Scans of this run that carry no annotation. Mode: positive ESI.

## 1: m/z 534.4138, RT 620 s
	93.067 12%
	101.068 12%
	115.073 11%
	120.988 15%
	138.902 15%
	149.132 16%
	184.885 13%
	198.864 12%
	198.993 12%
	233.114 13%
	239.091 12%
	239.227 14%
	265.132 12%
	281.272 15%
	282.279 100%
	283.281 31%
	296.300 12%
	310.110 10%
	316.800 14%
	329.063 11%
	337.190 11%
	363.176 11%
	419.225 14%
	465.367 11%
	487.375 11%
	531.386 11%
	532.527 10%
	534.415 38%

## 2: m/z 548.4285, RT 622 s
	89.062 15%
	135.003 10%
	142.937 9%
	190.017 10%
	192.954 13%
	193.211 13%
	195.109 14%
	233.026 19%
	256.831 9%
	262.942 9%
	267.153 10%
	268.261 13%
	269.275 11%
	272.297 13%
	281.297 12%
	282.279 100%
	283.281 21%
	284.998 11%
	285.213 10%
	296.303 10%
	299.069 10%
	319.030 9%
	364.325 12%
	373.061 12%
	387.234 9%
	435.282 12%
	533.344 10%
	548.428 40%

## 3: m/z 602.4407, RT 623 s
	137.067 7%
	157.059 7%
	168.044 7%
	179.068 23%
	189.054 15%
	197.076 10%
	207.064 43%
	221.141 8%
	224.982 8%
	225.075 100%
	226.076 14%
	243.085 11%
	269.107 11%
	281.138 24%
	282.137 9%
	299.149 10%
	355.207 9%
	360.177 9%
	433.260 9%
	446.689 8%
	488.301 11%
	490.318 9%
	491.314 7%
	493.275 17%
	494.275 8%
	545.378 25%
	600.418 14%
	602.437 72%

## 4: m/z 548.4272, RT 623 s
	85.098 13%
	86.099 9%
	92.892 9%
	149.025 10%
	159.118 9%
	164.109 12%
	205.067 9%
	206.899 12%
	212.237 10%
	226.949 10%
	243.011 9%
	243.051 8%
	250.983 10%
	254.248 19%
	279.957 8%
	282.278 100%
	283.281 21%
	295.264 8%
	296.300 8%
	316.075 8%
	323.154 9%
	357.147 8%
	367.888 8%
	378.243 12%
	417.245 9%
	478.389 9%
	546.474 8%
	548.428 56%

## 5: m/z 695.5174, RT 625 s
	87.044 10%
	150.092 9%
	173.127 10%
	200.119 13%
	228.138 9%
	230.125 9%
	246.149 15%
	256.132 27%
	261.165 9%
	274.143 21%
	276.131 8%
	292.159 17%
	302.140 21%
	302.200 8%
	315.220 8%
	317.975 9%
	320.149 100%
	321.157 32%
	322.148 13%
	376.214 10%
	395.224 15%
	395.853 8%
	431.226 8%
	450.295 10%
	588.131 14%
	680.374 8%
	693.464 9%
	693.577 8%

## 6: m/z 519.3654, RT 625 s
	106.062 6%
	117.089 10%
	189.165 8%
	190.041 7%
	190.900 8%
	216.922 11%
	225.099 6%
	234.165 6%
	250.105 8%
	264.264 7%
	282.069 6%
	290.830 6%
	295.144 7%
	307.096 7%
	314.268 6%
	356.145 8%
	363.174 11%
	407.238 67%
	408.244 13%
	409.243 10%
	410.862 7%
	419.237 6%
	432.523 7%
	445.124 6%
	495.173 7%
	516.443 7%
	517.464 7%
	519.367 100%

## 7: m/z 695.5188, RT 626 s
	87.040 9%
	119.085 9%
	164.800 8%
	173.101 10%
	175.123 9%
	196.173 10%
	218.154 8%
	226.246 9%
	233.184 12%
	256.130 23%
	257.136 12%
	261.165 9%
	261.294 9%
	265.251 9%
	274.143 18%
	292.148 14%
	302.141 26%
	320.150 100%
	320.195 14%
	321.154 27%
	338.158 19%
	340.006 9%
	357.144 10%
	376.208 13%
	394.225 9%
	506.349 9%
	519.366 10%
	519.438 9%

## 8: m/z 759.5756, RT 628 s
	90.975 9%
	117.093 11%
	131.032 11%
	163.085 9%
	178.109 12%
	184.073 100%
	185.076 10%
	190.019 9%
	253.073 12%
	255.075 11%
	265.057 10%
	297.105 10%
	301.220 9%
	302.142 9%
	351.747 10%
	359.221 10%
	417.241 10%
	438.252 9%
	454.958 11%
	472.193 9%
	475.293 11%
	563.544 10%
	573.436 9%
	645.463 10%
	647.369 10%
	647.438 13%
	700.469 10%
	759.576 96%

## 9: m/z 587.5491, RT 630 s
	131.008 5%
	156.101 5%
	158.963 4%
	166.063 5%
	181.056 5%
	184.888 7%
	184.979 4%
	199.083 4%
	205.017 5%
	223.126 5%
	223.923 4%
	269.112 5%
	293.236 4%
	309.170 6%
	311.997 5%
	334.887 4%
	338.300 5%
	339.322 5%
	382.913 5%
	400.156 4%
	409.237 4%
	424.374 5%
	459.456 4%
	476.371 5%
	484.930 4%
	519.372 5%
	561.923 4%
	587.552 100%

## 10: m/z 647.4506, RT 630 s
	117.083 9%
	120.989 9%
	123.053 9%
	124.085 12%
	176.064 9%
	185.133 10%
	207.060 10%
	216.926 8%
	233.021 10%
	253.067 10%
	255.206 11%
	276.189 10%
	277.214 10%
	291.167 10%
	297.174 9%
	316.992 9%
	332.056 9%
	373.346 11%
	405.179 8%
	423.249 12%
	424.214 9%
	445.146 9%
	534.374 9%
	535.322 16%
	554.432 10%
	588.553 9%
	645.459 9%
	647.450 100%

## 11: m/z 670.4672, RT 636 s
	63.884 13%
	87.040 15%
	107.080 13%
	111.046 15%
	115.078 13%
	119.085 100%
	120.089 25%
	129.071 14%
	133.061 14%
	135.082 12%
	136.081 14%
	145.084 12%
	184.894 12%
	195.094 13%
	199.113 12%
	200.952 12%
	256.929 14%
	261.075 12%
	294.707 13%
	385.295 13%
	386.292 14%
	406.983 12%
	511.375 14%
	518.455 12%
	648.400 12%
	653.437 14%
	654.436 15%
	667.982 14%

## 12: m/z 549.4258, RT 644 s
	104.007 28%
	138.902 29%
	147.011 37%
	156.131 28%
	163.001 32%
	169.084 26%
	173.104 26%
	176.061 29%
	203.088 31%
	229.065 30%
	231.137 34%
	267.157 43%
	270.938 32%
	282.203 27%
	282.277 100%
	283.279 40%
	295.274 55%
	312.312 30%
	322.201 42%
	323.204 37%
	338.348 36%
	364.215 26%
	366.963 34%
	407.212 28%
	463.452 26%
	489.348 27%
	491.315 32%
	549.430 45%

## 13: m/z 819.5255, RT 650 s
	87.041 21%
	117.093 20%
	184.074 48%
	197.010 16%
	203.151 16%
	209.084 15%
	216.920 20%
	242.098 16%
	249.892 18%
	277.113 20%
	283.123 17%
	286.905 18%
	292.776 15%
	306.801 16%
	312.959 15%
	323.111 21%
	324.119 16%
	398.194 16%
	465.196 15%
	633.569 16%
	752.568 15%
	759.501 19%
	759.581 15%
	762.383 15%
	814.622 15%
	816.568 18%
	817.683 15%
	819.522 100%

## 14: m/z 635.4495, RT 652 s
	101.071 24%
	109.110 15%
	147.014 15%
	157.086 14%
	163.001 14%
	184.884 14%
	218.930 15%
	226.949 14%
	267.975 17%
	291.988 13%
	305.100 13%
	330.892 15%
	336.188 14%
	354.239 14%
	354.344 14%
	365.989 17%
	391.231 15%
	409.189 14%
	470.334 16%
	477.322 13%
	517.488 14%
	523.333 19%
	558.535 15%
	566.569 13%
	567.440 17%
	577.358 22%
	633.441 73%
	635.448 100%

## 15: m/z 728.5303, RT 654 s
	81.065 12%
	99.081 15%
	152.003 13%
	165.094 13%
	184.075 18%
	192.803 12%
	203.134 13%
	207.103 23%
	243.061 21%
	262.079 12%
	279.087 100%
	280.080 13%
	281.086 12%
	289.139 13%
	290.153 15%
	297.097 49%
	298.101 18%
	327.000 12%
	353.163 64%
	409.222 15%
	448.410 11%
	465.268 11%
	471.407 12%
	512.346 11%
	666.531 13%
	668.480 12%
	685.443 13%
	686.435 12%

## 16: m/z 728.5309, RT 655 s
	142.132 17%
	158.124 19%
	168.067 17%
	184.071 24%
	217.089 38%
	235.102 18%
	262.075 27%
	269.098 17%
	279.085 89%
	280.095 19%
	281.091 22%
	290.137 25%
	297.097 100%
	298.106 19%
	349.268 19%
	353.157 49%
	354.164 62%
	391.214 17%
	409.209 43%
	494.271 21%
	497.272 17%
	590.980 19%
	605.543 21%
	628.556 19%
	666.532 21%
	668.317 21%
	673.462 28%
	685.423 43%

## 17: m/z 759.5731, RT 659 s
	101.070 8%
	101.088 10%
	136.119 9%
	151.083 10%
	157.116 11%
	175.155 8%
	178.005 9%
	184.075 27%
	186.124 10%
	190.019 8%
	195.142 10%
	209.078 9%
	231.157 8%
	242.042 9%
	255.078 9%
	309.218 9%
	313.090 15%
	344.784 10%
	350.131 8%
	350.946 8%
	392.088 10%
	409.188 10%
	429.103 9%
	479.329 8%
	560.208 8%
	603.435 8%
	648.532 9%
	759.570 100%

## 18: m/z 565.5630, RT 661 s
	90.977 20%
	155.039 9%
	163.000 12%
	213.007 10%
	236.003 9%
	255.252 11%
	263.122 10%
	264.265 11%
	280.302 11%
	281.295 28%
	282.278 100%
	284.287 9%
	284.820 15%
	295.902 9%
	299.305 18%
	300.311 11%
	302.269 11%
	303.154 10%
	305.012 10%
	308.117 10%
	309.322 19%
	310.311 67%
	311.118 11%
	311.316 15%
	327.335 23%
	333.320 10%
	420.250 11%
	563.368 18%

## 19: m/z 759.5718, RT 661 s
	87.044 12%
	97.061 11%
	99.077 22%
	102.073 11%
	102.095 10%
	131.034 14%
	133.086 10%
	157.120 17%
	164.002 10%
	184.075 40%
	195.139 9%
	200.121 10%
	253.067 21%
	277.219 11%
	295.075 10%
	297.099 11%
	331.164 10%
	359.212 11%
	371.109 10%
	483.668 12%
	505.206 10%
	535.323 17%
	647.465 12%
	648.446 10%
	661.617 17%
	664.610 11%
	757.672 11%
	759.572 100%

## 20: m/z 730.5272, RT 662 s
	87.055 21%
	97.122 23%
	184.076 19%
	187.081 20%
	189.083 20%
	193.117 22%
	224.107 22%
	226.946 21%
	227.980 19%
	233.081 46%
	237.080 31%
	251.102 20%
	261.074 28%
	279.089 100%
	279.166 23%
	280.089 21%
	294.133 38%
	297.097 50%
	298.106 24%
	318.146 21%
	321.199 28%
	353.157 35%
	386.992 19%
	462.823 21%
	477.373 21%
	621.363 28%
	673.464 34%
	728.521 38%

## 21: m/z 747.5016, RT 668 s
	89.061 17%
	119.087 17%
	124.998 14%
	147.016 13%
	159.118 13%
	163.143 15%
	172.994 13%
	184.075 78%
	204.033 12%
	206.087 14%
	216.925 14%
	251.091 41%
	252.100 18%
	269.100 23%
	284.298 15%
	315.051 12%
	320.256 13%
	329.088 16%
	575.363 19%
	603.333 14%
	687.470 16%
	688.483 15%
	709.139 12%
	743.529 15%
	744.127 13%
	744.528 15%
	745.540 47%
	747.506 100%

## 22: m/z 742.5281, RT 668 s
	79.943 8%
	125.134 8%
	145.101 8%
	158.858 9%
	164.114 9%
	203.100 9%
	205.087 9%
	210.085 8%
	216.925 9%
	218.915 8%
	233.079 17%
	251.092 100%
	252.098 8%
	269.103 24%
	270.112 11%
	277.104 7%
	293.099 8%
	299.849 9%
	308.150 12%
	330.128 7%
	346.788 7%
	364.227 8%
	382.959 7%
	518.279 8%
	605.561 8%
	632.417 8%
	740.571 12%
	742.529 31%

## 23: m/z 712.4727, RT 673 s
	122.102 12%
	135.117 11%
	136.087 11%
	137.094 12%
	151.112 41%
	165.091 17%
	193.158 35%
	194.160 30%
	216.925 19%
	221.154 38%
	227.738 11%
	243.139 11%
	251.050 10%
	307.118 14%
	363.174 100%
	363.332 11%
	364.177 27%
	372.168 11%
	404.207 12%
	419.238 53%
	420.241 16%
	434.955 11%
	475.303 35%
	476.305 21%
	497.284 24%
	593.367 17%
	648.463 11%
	663.533 11%

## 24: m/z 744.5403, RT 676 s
	109.072 6%
	159.083 6%
	184.076 12%
	187.073 7%
	189.089 12%
	205.085 8%
	215.082 7%
	223.094 14%
	233.076 14%
	244.136 7%
	251.094 34%
	251.151 6%
	252.090 8%
	254.247 6%
	260.276 6%
	269.102 100%
	270.106 19%
	270.158 7%
	308.155 8%
	331.134 6%
	381.226 9%
	493.340 9%
	579.526 6%
	627.468 6%
	684.504 12%
	687.482 19%
	742.523 13%
	744.538 48%

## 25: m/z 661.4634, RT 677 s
	90.973 16%
	104.004 13%
	115.077 13%
	143.063 13%
	177.117 13%
	225.075 16%
	226.956 13%
	288.239 12%
	313.176 14%
	341.128 12%
	342.775 13%
	366.117 12%
	372.189 13%
	427.268 13%
	432.407 14%
	436.979 13%
	439.213 24%
	487.383 15%
	522.495 16%
	541.541 12%
	546.381 13%
	549.343 13%
	550.354 14%
	565.319 15%
	611.208 16%
	659.312 15%
	659.381 12%
	661.458 100%

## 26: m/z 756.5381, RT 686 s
	87.046 8%
	123.090 10%
	168.114 8%
	184.073 21%
	190.020 9%
	210.183 8%
	211.190 8%
	225.084 11%
	226.952 14%
	233.178 8%
	238.125 8%
	254.076 8%
	273.207 11%
	274.147 15%
	275.142 10%
	283.125 9%
	320.145 38%
	321.155 14%
	322.149 19%
	342.777 9%
	371.148 9%
	389.169 8%
	455.001 8%
	461.093 8%
	473.360 9%
	696.515 13%
	717.411 12%
	756.539 100%

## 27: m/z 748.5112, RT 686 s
	132.983 12%
	184.071 53%
	233.080 14%
	242.293 13%
	251.091 35%
	251.129 17%
	252.087 17%
	254.048 20%
	256.134 22%
	270.970 13%
	274.147 20%
	320.150 100%
	321.150 17%
	362.158 14%
	414.983 13%
	463.219 13%
	566.557 19%
	576.381 15%
	581.030 14%
	587.598 13%
	633.432 14%
	648.518 15%
	684.557 15%
	686.527 14%
	687.485 30%
	688.513 16%
	745.533 18%
	748.513 52%

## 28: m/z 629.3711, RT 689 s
	120.000 12%
	147.013 12%
	189.078 10%
	190.021 11%
	196.870 9%
	213.215 10%
	230.258 9%
	235.902 10%
	269.875 9%
	283.263 10%
	299.181 11%
	306.824 10%
	366.342 12%
	378.990 9%
	382.267 10%
	385.148 12%
	417.753 9%
	425.061 12%
	440.965 12%
	496.264 9%
	497.020 9%
	497.219 10%
	497.281 12%
	552.320 9%
	555.354 10%
	558.515 11%
	627.465 11%
	629.375 100%

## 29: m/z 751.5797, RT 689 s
	161.060 7%
	164.007 9%
	177.094 7%
	181.045 7%
	229.121 7%
	233.078 8%
	234.174 7%
	252.100 10%
	257.136 7%
	274.145 19%
	288.935 7%
	302.138 15%
	303.137 11%
	320.148 100%
	321.151 18%
	322.149 11%
	341.176 8%
	423.378 7%
	451.125 10%
	451.280 11%
	459.072 7%
	655.591 7%
	688.523 12%
	696.520 7%
	748.528 11%
	749.531 7%
	749.564 10%
	751.583 8%

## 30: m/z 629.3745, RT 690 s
	101.070 4%
	147.014 5%
	158.020 5%
	175.135 5%
	190.923 5%
	216.930 5%
	253.931 4%
	254.055 4%
	254.832 4%
	264.844 5%
	317.325 5%
	369.902 7%
	425.239 5%
	427.003 5%
	440.211 5%
	447.864 4%
	459.384 4%
	460.689 6%
	497.271 7%
	553.339 11%
	554.332 5%
	587.411 4%
	593.890 5%
	609.402 5%
	626.994 4%
	627.417 5%
	627.559 4%
	629.377 100%

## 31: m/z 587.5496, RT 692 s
	106.961 12%
	148.936 12%
	190.019 14%
	202.981 15%
	216.919 13%
	226.962 16%
	231.104 11%
	243.235 12%
	255.242 13%
	266.948 15%
	281.300 13%
	287.010 17%
	289.304 15%
	294.941 16%
	301.149 11%
	309.188 12%
	347.100 16%
	355.048 12%
	382.863 19%
	387.185 12%
	393.165 14%
	394.419 15%
	398.972 15%
	427.941 12%
	447.335 15%
	461.406 12%
	476.307 14%
	587.550 100%

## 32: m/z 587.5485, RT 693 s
	85.038 8%
	97.095 10%
	170.976 12%
	173.994 10%
	184.890 13%
	186.906 11%
	193.073 9%
	199.922 7%
	201.127 9%
	216.922 11%
	224.873 8%
	281.289 8%
	285.200 8%
	285.808 11%
	311.888 10%
	317.169 8%
	403.898 8%
	418.209 9%
	423.015 7%
	435.357 8%
	462.433 10%
	470.411 9%
	482.967 8%
	497.996 10%
	500.937 7%
	527.042 8%
	529.445 8%
	587.552 100%

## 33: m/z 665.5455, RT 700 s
	101.074 16%
	111.089 12%
	117.089 13%
	157.123 13%
	175.131 15%
	177.131 20%
	196.811 11%
	202.124 17%
	204.139 73%
	205.195 16%
	206.145 11%
	220.131 11%
	232.129 12%
	248.129 12%
	250.149 18%
	276.123 100%
	277.125 13%
	293.218 12%
	294.136 32%
	295.132 12%
	341.194 12%
	389.227 12%
	400.377 13%
	495.263 13%
	543.342 11%
	629.418 11%
	662.466 25%
	663.438 15%

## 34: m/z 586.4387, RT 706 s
	80.949 8%
	115.035 8%
	134.016 10%
	136.086 8%
	216.920 8%
	219.174 7%
	234.025 7%
	237.190 9%
	239.171 11%
	242.249 11%
	323.061 9%
	324.210 10%
	326.166 8%
	342.220 8%
	348.329 7%
	353.371 8%
	362.190 12%
	363.189 15%
	418.253 38%
	419.253 10%
	471.264 8%
	474.314 100%
	475.178 9%
	475.319 45%
	518.985 7%
	530.372 29%
	531.383 12%
	586.447 22%

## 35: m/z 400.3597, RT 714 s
	72.071 16%
	136.084 11%
	148.005 8%
	163.072 8%
	206.028 9%
	227.135 11%
	232.168 6%
	243.287 8%
	254.149 11%
	259.194 14%
	278.184 13%
	285.270 8%
	303.131 13%
	333.183 11%
	359.130 11%
	360.201 7%
	370.310 7%
	381.366 8%
	384.337 11%
	395.295 8%
	395.441 6%
	400.357 100%

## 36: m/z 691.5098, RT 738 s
	123.042 12%
	143.080 14%
	158.961 14%
	169.051 13%
	175.145 16%
	176.133 12%
	223.985 15%
	225.067 13%
	231.077 11%
	234.154 13%
	254.042 14%
	254.121 11%
	281.910 13%
	285.822 11%
	296.992 11%
	302.962 12%
	303.007 11%
	371.160 12%
	439.344 11%
	467.265 12%
	569.142 12%
	569.241 12%
	577.368 15%
	579.381 31%
	650.104 14%
	688.547 15%
	689.491 39%
	691.517 100%

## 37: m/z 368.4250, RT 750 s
	104.004 10%
	114.080 8%
	119.083 8%
	147.013 9%
	154.005 4%
	162.991 6%
	175.100 6%
	176.067 5%
	177.065 8%
	251.119 7%
	253.136 9%
	255.116 8%
	271.131 9%
	289.128 6%
	324.331 6%
	325.331 10%
	328.270 5%
	340.182 4%
	354.830 8%
	365.152 4%
	368.426 100%

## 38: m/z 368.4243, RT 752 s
	95.991 5%
	97.102 10%
	138.904 7%
	151.009 9%
	158.019 8%
	162.030 8%
	169.037 4%
	179.086 6%
	255.952 5%
	324.321 9%
	325.366 6%
	362.191 6%
	368.426 100%

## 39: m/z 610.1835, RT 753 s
	87.050 10%
	147.065 14%
	149.043 20%
	167.057 22%
	221.086 31%
	222.086 13%
	225.036 10%
	239.094 44%
	266.998 16%
	281.050 38%
	282.311 18%
	283.261 10%
	285.011 39%
	286.011 10%
	299.062 34%
	300.061 13%
	301.060 19%
	344.977 11%
	345.982 10%
	355.071 100%
	356.070 35%
	357.069 37%
	400.984 24%
	415.040 23%
	418.993 18%
	421.003 10%
	489.048 11%
	492.546 11%

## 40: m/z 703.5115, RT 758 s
	123.039 17%
	145.086 18%
	162.994 15%
	176.132 13%
	184.073 35%
	184.120 13%
	216.928 17%
	218.926 11%
	253.069 12%
	279.255 12%
	286.965 13%
	296.998 12%
	302.010 14%
	302.826 12%
	308.250 11%
	329.149 11%
	337.277 12%
	338.271 11%
	379.880 14%
	394.043 12%
	396.996 13%
	399.026 13%
	418.960 15%
	434.813 12%
	591.313 12%
	592.380 13%
	689.375 15%
	703.513 100%

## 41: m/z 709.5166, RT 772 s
	184.074 16%
	202.986 12%
	216.089 14%
	218.921 20%
	238.840 14%
	294.677 14%
	323.162 12%
	333.020 16%
	341.214 13%
	357.155 15%
	363.180 15%
	373.231 12%
	412.884 12%
	438.898 11%
	495.262 47%
	496.277 12%
	506.129 12%
	510.566 12%
	551.328 87%
	552.334 23%
	607.392 100%
	608.393 70%
	609.406 14%
	634.381 16%
	663.454 66%
	664.452 22%
	665.461 12%
	705.512 21%

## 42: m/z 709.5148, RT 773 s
	133.082 13%
	176.077 18%
	181.052 14%
	184.076 16%
	190.011 14%
	192.152 14%
	216.925 14%
	223.949 13%
	276.945 15%
	311.919 14%
	317.880 12%
	350.183 13%
	439.208 14%
	495.262 88%
	495.342 13%
	497.276 17%
	551.330 92%
	552.331 27%
	553.336 18%
	594.456 13%
	607.285 15%
	607.389 100%
	607.477 13%
	608.396 40%
	609.396 27%
	663.459 75%
	664.456 41%
	665.464 36%

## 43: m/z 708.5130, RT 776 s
	107.967 9%
	133.087 8%
	185.076 17%
	186.078 8%
	256.921 8%
	281.247 8%
	439.208 23%
	440.213 14%
	447.982 9%
	448.310 9%
	461.995 8%
	495.056 9%
	495.267 63%
	496.270 25%
	500.142 8%
	551.331 97%
	552.331 46%
	553.345 8%
	607.394 100%
	607.492 9%
	608.396 82%
	609.392 12%
	610.398 10%
	663.454 91%
	664.462 40%
	665.463 13%
	704.523 10%
	706.545 10%

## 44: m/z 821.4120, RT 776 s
	98.059 6%
	117.088 9%
	153.138 6%
	154.096 9%
	156.000 7%
	157.139 7%
	158.072 7%
	158.115 8%
	158.968 6%
	160.086 7%
	161.083 7%
	162.074 7%
	162.103 14%
	163.095 9%
	164.118 8%
	189.095 7%
	198.951 7%
	307.083 6%
	333.188 6%
	352.905 7%
	538.029 6%
	607.385 6%
	683.144 7%
	685.438 100%
	685.530 14%
	686.439 61%
	687.433 20%
	704.654 6%

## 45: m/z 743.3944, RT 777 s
	83.057 25%
	87.042 9%
	117.087 10%
	148.955 12%
	157.118 9%
	175.135 8%
	184.071 10%
	186.124 10%
	229.956 8%
	352.847 8%
	391.273 9%
	450.736 10%
	472.810 11%
	495.265 10%
	551.327 9%
	564.015 9%
	608.402 8%
	611.071 8%
	664.458 8%
	685.435 100%
	686.433 47%
	686.569 10%
	687.439 9%
	726.453 10%
	727.470 8%
	738.038 8%
	740.670 8%
	741.450 8%

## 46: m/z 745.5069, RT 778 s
	80.942 11%
	83.057 20%
	84.078 22%
	86.055 11%
	86.077 12%
	108.086 12%
	155.010 10%
	184.073 18%
	201.194 13%
	223.057 10%
	282.317 8%
	372.742 11%
	446.253 12%
	503.426 10%
	551.365 9%
	553.158 10%
	573.592 8%
	607.389 14%
	608.381 13%
	663.454 20%
	685.432 100%
	686.335 10%
	686.444 49%
	687.437 25%
	688.444 10%
	696.119 11%
	703.441 11%
	726.452 9%

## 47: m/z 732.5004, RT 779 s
	84.999 10%
	87.045 11%
	184.073 20%
	184.093 23%
	215.166 8%
	221.135 8%
	255.231 11%
	271.265 9%
	282.313 8%
	439.347 10%
	495.279 13%
	533.339 8%
	537.497 9%
	561.036 8%
	607.390 17%
	608.450 10%
	647.414 8%
	663.447 8%
	685.440 8%
	686.433 31%
	686.585 11%
	687.439 100%
	687.542 18%
	687.601 8%
	688.440 98%
	689.442 12%
	690.508 8%
	730.489 9%

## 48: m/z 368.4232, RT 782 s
	80.947 10%
	90.986 11%
	96.920 14%
	109.101 17%
	118.030 10%
	140.999 12%
	142.956 8%
	162.995 9%
	230.133 13%
	252.149 14%
	292.163 12%
	311.142 11%
	313.172 16%
	324.325 9%
	325.340 9%
	326.140 5%
	353.194 10%
	365.842 8%
	368.423 100%

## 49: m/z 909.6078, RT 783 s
	124.085 17%
	125.090 12%
	165.111 10%
	242.285 17%
	244.130 15%
	244.154 11%
	245.103 11%
	245.137 12%
	246.241 12%
	247.165 100%
	247.213 12%
	248.134 10%
	248.167 20%
	249.162 11%
	294.935 11%
	297.086 12%
	305.978 13%
	410.857 10%
	613.564 11%
	664.446 11%
	664.492 12%
	671.381 11%
	674.883 11%
	685.432 15%
	686.425 13%
	745.404 12%
	769.602 10%
	837.682 10%

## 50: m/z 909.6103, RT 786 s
	79.990 9%
	124.063 8%
	124.086 39%
	175.137 12%
	175.962 9%
	185.117 9%
	242.102 8%
	242.280 18%
	244.112 10%
	246.146 8%
	247.166 100%
	248.168 22%
	249.156 8%
	250.141 11%
	251.044 10%
	273.980 9%
	303.998 9%
	365.058 10%
	430.913 10%
	480.188 8%
	536.283 10%
	551.334 8%
	657.510 8%
	665.465 14%
	685.435 25%
	712.878 10%
	769.497 8%
	811.607 9%

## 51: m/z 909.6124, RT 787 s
	70.067 12%
	124.086 40%
	162.051 12%
	206.142 14%
	214.008 13%
	216.072 14%
	216.922 15%
	226.958 14%
	242.292 20%
	242.841 12%
	243.288 21%
	246.067 15%
	246.152 13%
	247.167 100%
	248.169 42%
	248.208 12%
	249.160 43%
	297.095 12%
	305.975 16%
	354.898 12%
	381.382 13%
	420.872 13%
	464.978 12%
	503.883 13%
	630.732 13%
	685.433 31%
	695.471 12%
	887.032 15%

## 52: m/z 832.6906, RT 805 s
	97.100 14%
	114.943 13%
	168.036 13%
	184.073 100%
	184.098 11%
	185.076 25%
	186.080 15%
	241.115 20%
	478.833 11%
	487.897 14%
	512.863 12%
	518.790 11%
	534.712 11%
	585.792 16%
	586.412 12%
	596.749 11%
	619.627 13%
	630.710 10%
	645.867 11%
	647.591 11%
	660.595 14%
	667.777 11%
	687.633 10%
	689.636 12%
	691.772 11%
	694.646 12%
	742.614 13%
	750.588 10%

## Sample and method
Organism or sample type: Homo sapiens
MS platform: maXis
Method: maXis
Time: day -230
Clinical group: non-cystic fibrosis
Material: sputum
Project: Rapid Response non-CF1
Keywords: sputum
Repository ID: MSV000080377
